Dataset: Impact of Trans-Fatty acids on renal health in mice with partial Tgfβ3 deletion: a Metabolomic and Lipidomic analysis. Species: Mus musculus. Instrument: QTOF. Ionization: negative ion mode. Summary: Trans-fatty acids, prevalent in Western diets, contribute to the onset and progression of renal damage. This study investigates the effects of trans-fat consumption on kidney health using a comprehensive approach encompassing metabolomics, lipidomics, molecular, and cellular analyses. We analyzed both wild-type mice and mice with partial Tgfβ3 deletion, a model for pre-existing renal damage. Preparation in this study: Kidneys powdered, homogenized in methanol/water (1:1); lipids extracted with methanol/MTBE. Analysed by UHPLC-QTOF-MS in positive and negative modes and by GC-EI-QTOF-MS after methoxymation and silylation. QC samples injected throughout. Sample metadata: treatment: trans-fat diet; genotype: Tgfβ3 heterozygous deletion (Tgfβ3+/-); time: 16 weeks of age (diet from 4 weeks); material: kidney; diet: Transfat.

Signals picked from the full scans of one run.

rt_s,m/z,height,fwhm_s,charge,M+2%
997,964.464,1.2e3,21,-,-
997,881.505,1.1e3,13,-,-
997,492.970,9.5e2,122,-,-
997,932.513,9.2e2,18,-,-
998,954.507,2.0e3,19,1,-
998,912.539,1.2e3,11,-,-
998,963.466,1.0e3,34,-,-
998,90.905,9.6e2,58,-,-
998,850.474,9.3e2,8,-,-
998,161.895,8.6e2,4,-,-
999,813.543,2.8e3,110,1,-
999,862.526,1.4e3,15,-,-
999,74.991,9.9e2,31,-,-
1000,948.497,1.0e3,20,-,-
1000,876.496,1.0e3,60,-,-
1001,880.513,1.4e3,18,-,-
1001,925.595,1.0e3,48,-,-
1002,695.547,1.1e3,30,-,-
1003,946.588,3.0e3,18,1,64
1004,913.576,1.5e3,33,1,-
1004,748.397,1.2e3,15,-,-
1004,1014.570,1.0e3,9,-,-
1005,844.650,1.9e3,13,1,-
1005,729.474,1.2e3,18,-,-
1005,798.647,1.1e3,11,-,-
1005,908.597,9.1e2,63,-,-
1005,731.957,8.9e2,48,-,-
1008,912.533,1.1e3,5,-,-
1008,872.681,1.1e3,27,-,-
1008,786.430,1.1e3,25,-,-
1008,949.594,1.1e3,28,-,-
1009,791.386,1.3e3,26,1,-
1009,729.559,1.2e3,35,-,-
1009,754.559,1.1e3,48,-,-
1010,1032.719,1.9e3,13,1,-
1010,717.439,1.1e3,21,-,-
1010,992.573,9.0e2,34,-,-
1012,789.388,2.1e3,24,-,-
1012,794.463,1.9e3,23,1,-
1012,876.676,1.4e3,12,-,-
1012,128.933,9.0e2,30,-,-
1013,841.615,2.9e3,63,1,-
1013,800.413,2.7e3,25,-,-
1013,809.445,2.4e3,22,-,-
1013,751.494,1.4e3,21,-,-
1013,781.495,9.2e2,12,-,-
1014,790.383,2.7e3,26,-,-
1014,822.414,2.6e3,16,1,50
1014,765.513,1.7e3,23,-,-
1014,224.965,1.7e3,121,-,-
1014,209.928,9.5e2,138,-,-
1015,638.572,2.8e3,14,1,-
1015,803.489,2.2e3,17,1,-
1015,777.489,1.7e3,14,1,-
1016,832.443,1.9e3,17,1,-
1016,801.414,1.4e3,18,-,-
1016,1178.778,1.0e3,19,1,-
1016,810.445,1.0e3,17,-,-
1016,420.843,8.5e2,27,-,-
1017,788.556,2.0e3,11,-,-
1017,812.385,1.7e3,19,1,69
1018,688.588,2.1e3,16,1,-
1019,61.989,1.0e3,12,-,-
1020,800.558,2.1e3,29,1,-
1020,181.926,1.2e3,69,-,-
1020,90.998,9.3e2,32,-,-
1020,160.976,8.6e2,7,-,-
1021,932.598,2.5e3,42,1,-
1023,874.601,2.1e3,16,1,41
1023,301.932,8.5e2,8,-,-
1023,963.143,8.4e2,25,-,-
1026,352.859,1.3e3,40,-,-
1026,166.866,1.2e3,175,-,-
1026,792.554,9.9e2,9,-,-
1026,164.895,8.4e2,40,-,-
1027,771.572,1.4e3,30,-,-
1027,1036.565,1.0e3,46,1,-
1027,822.577,9.4e2,19,-,-
1027,974.566,9.3e2,30,-,-
1027,890.580,8.4e2,37,-,-
1028,968.580,2.2e3,40,-,-
1028,1024.659,1.4e3,20,1,-
1028,310.964,1.2e3,305,-,-
1028,969.101,1.0e3,115,-,-
1029,702.543,1.9e3,18,1,-
1029,967.102,1.5e3,116,-,-
1029,265.972,1.3e3,198,-,-
1029,682.056,8.4e2,17,-,-
1030,770.570,2.8e3,27,-,-
1030,1198.804,1.3e3,9,1,-
1030,772.582,1.2e3,44,-,-
1030,902.599,1.1e3,49,-,-
1031,835.617,1.8e3,41,-,-
1032,527.447,1.5e3,27,-,-
1032,969.582,1.2e3,41,-,-
1032,295.991,1.0e3,32,-,-
1032,499.969,8.4e2,47,-,-
1033,898.632,2.3e3,33,-,-
1033,293.987,1.2e3,117,-,-
1034,965.617,1.4e3,37,1,-
1034,727.494,9.7e2,15,-,-
1034,892.086,9.2e2,111,-,-
1034,970.718,9.0e2,11,-,-
1035,1084.710,2.0e3,13,1,-
1035,199.900,1.9e3,123,-,-
1035,685.562,1.9e3,21,1,-
1035,906.617,1.5e3,32,-,-
1035,1053.148,1.4e3,161,-,-
1035,1050.938,1.3e3,758,-,-
1035,165.939,1.1e3,105,-,-
1035,607.040,1.0e3,60,-,-
1035,381.232,9.2e2,68,-,-
1035,122.931,8.7e2,32,-,-
1036,770.464,1.6e3,16,1,-
1036,704.558,8.4e2,14,-,-
1037,784.442,3.2e3,16,1,-
1037,760.433,1.9e3,18,1,55
1037,243.890,9.2e2,66,-,-
1037,899.634,8.6e2,21,-,-
1038,729.490,3.1e3,17,1,-
1038,766.383,3.1e3,18,1,30
1038,741.510,1.5e3,17,-,-
1039,905.620,2.7e3,29,-,-
1039,1000.583,9.5e2,53,-,-
1039,252.997,9.4e2,98,-,-
1039,1054.147,9.3e2,170,-,-
1040,765.387,2.1e3,19,-,-
1040,352.860,1.3e3,11,-,-
1040,1038.153,1.2e3,94,-,-
1040,160.976,9.4e2,5,-,-
1040,128.933,9.2e2,12,-,-
1041,845.548,1.5e3,19,-,-
1041,121.029,1.0e3,43,-,-
1041,295.990,9.2e2,25,-,-
1042,723.577,1.0e3,25,-,-
1042,176.950,9.8e2,6,-,-
1042,68.996,9.1e2,38,-,-
1044,816.611,3.1e3,49,-,-
1044,849.669,2.9e3,30,-,-
1044,158.893,8.4e2,17,-,-
1045,844.546,2.3e3,20,-,-
1045,1022.178,1.1e3,105,-,-
1047,1050.150,2.7e3,187,-,-
1047,882.617,2.7e3,115,-,-
1047,850.673,1.8e3,25,-,-
1047,1024.173,8.5e2,77,-,-
1048,281.007,2.6e3,8,-,-
1048,255.010,1.3e3,84,-,-
1048,137.899,1.0e3,17,-,-
1048,328.980,8.4e2,17,-,-
1049,1040.124,1.9e3,54,-,-
1049,968.101,1.6e3,112,-,-
1049,1037.158,1.2e3,208,-,-
1049,329.030,1.1e3,66,-,-
1049,374.956,1.1e3,50,-,-
1049,970.099,8.7e2,32,-,-
1050,1052.149,2.2e3,175,-,-
1050,385.981,2.1e3,84,-,-
1050,256.935,1.1e3,46,-,-
1051,818.640,1.4e3,35,-,-
1051,883.624,1.4e3,42,-,-
1052,847.651,1.2e3,39,-,-
1052,746.526,1.1e3,16,-,-
1052,533.021,1.1e3,117,-,-
1053,753.478,2.6e3,11,1,-
1053,654.560,2.3e3,13,1,-
1053,681.578,1.8e3,14,-,-
1053,732.575,1.1e3,11,-,-
1053,859.669,1.0e3,8,-,-
1053,243.890,1.0e3,38,-,-
1053,144.992,9.5e2,25,-,-
1053,670.029,9.4e2,35,-,-
1054,817.634,2.5e3,37,-,-
1054,375.951,1.6e3,32,-,-
1054,1028.122,1.1e3,54,-,-
1054,145.897,9.4e2,20,-,-
1054,129.936,8.4e2,11,-,-
1055,960.605,1.7e3,19,1,-
1055,618.583,1.1e3,10,-,-
1055,1023.181,1.0e3,161,-,-
1055,596.009,9.7e2,39,-,-
1055,460.001,9.7e2,26,-,-
1055,1027.126,9.1e2,53,-,-
1055,162.839,8.8e2,22,-,-
1055,848.655,8.6e2,22,-,-
1056,328.956,1.5e3,52,-,-
1056,301.932,1.0e3,35,-,-
1057,923.647,2.9e3,48,-,-
1057,1036.156,1.4e3,98,-,-
1057,858.524,9.5e2,90,-,-
1057,898.619,9.0e2,8,-,-
1057,128.933,8.5e2,29,-,-
1057,180.919,8.5e2,19,-,-
1058,858.662,2.1e3,14,-,-
1058,844.685,1.6e3,12,1,-
1058,796.549,1.6e3,19,-,-
1058,1026.127,1.1e3,81,-,-
1058,1044.118,9.5e2,54,-,-
1058,129.868,8.6e2,14,-,-
1059,355.029,2.3e3,58,-,-
